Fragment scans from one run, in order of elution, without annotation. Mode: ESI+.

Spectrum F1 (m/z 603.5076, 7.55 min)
603.507[100%];530.485[47%];464.443[31%];59.065[26%];123.118[7%];123.128[6%];601.654[3%];530.396[3%];97.104[3%]

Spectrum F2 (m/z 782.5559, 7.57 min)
764.634[100%];588.528[61%];602.584[56%];641.575[49%];262.254[32%];584.573[17%];723.506[17%];599.492[13%];217.023[9%];640.567[7%];184.071[7%];723.481[6%];419.331[6%];393.323[5%]

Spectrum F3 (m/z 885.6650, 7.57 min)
691.514[100%];825.516[87%];885.675[85%];765.495[36%];700.533[25%];722.549[19%];691.613[18%];822.539[15%];691.570[14%];690.509[14%];217.021[5%];59.062[3%]

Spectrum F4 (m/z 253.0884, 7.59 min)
195.036[100%];116.968[69%];59.063[42%];253.090[13%];134.978[6%];88.938[3%];114.954[2%]

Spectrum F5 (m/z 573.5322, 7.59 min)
573.534[100%];500.443[25%];556.426[7%];411.045[5%];195.034[4%];217.014[3%];123.118[2%];299.261[2%];313.287[1%];434.399[1%];538.486[1%];217.025[1%];500.478[1%];81.070[1%]

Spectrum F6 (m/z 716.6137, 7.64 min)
627.270[100%];656.479[80%];100.112[45%];523.471[43%];639.299[34%];343.197[30%];400.217[27%];344.203[25%];356.979[20%];601.519[20%];184.072[18%];374.982[15%];609.230[13%];83.090[7%]

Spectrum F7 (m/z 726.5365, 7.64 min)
726.535[100%];685.430[18%];683.495[16%];164.008[3%];563.529[2%];415.221[2%];585.543[1%];307.300[1%];59.063[1%];585.520[1%];585.500[1%]

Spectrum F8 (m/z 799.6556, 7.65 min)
658.586[100%];184.073[81%];790.627[67%];389.305[59%];605.588[49%];788.668[42%];791.650[18%];392.291[14%];411.046[13%];791.617[12%];797.090[12%];605.067[12%];604.594[10%];751.567[8%]

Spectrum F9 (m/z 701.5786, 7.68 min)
701.578[100%];59.063[32%];495.265[15%];551.327[14%];607.391[6%];439.200[5%];663.450[4%];383.143[3%];699.335[2%];195.053[1%]

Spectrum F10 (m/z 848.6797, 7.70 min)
790.628[100%];848.678[20%];184.074[10%]

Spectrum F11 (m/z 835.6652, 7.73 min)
835.658[100%];776.588[23%];652.595[13%];184.073[1%];641.495[1%];641.515[1%]

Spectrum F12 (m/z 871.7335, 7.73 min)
813.674[100%];184.072[18%];871.727[13%];811.650[4%];677.589[3%];253.088[2%]

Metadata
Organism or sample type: Mus musculus
Material: Retina
Method: positive ion mode
Genotype: db/db diabetic
Health: diabetic
Dataset: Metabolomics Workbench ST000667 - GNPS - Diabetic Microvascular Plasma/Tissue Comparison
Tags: Metabolomics Workbench, ST000667, MS analysis
Repository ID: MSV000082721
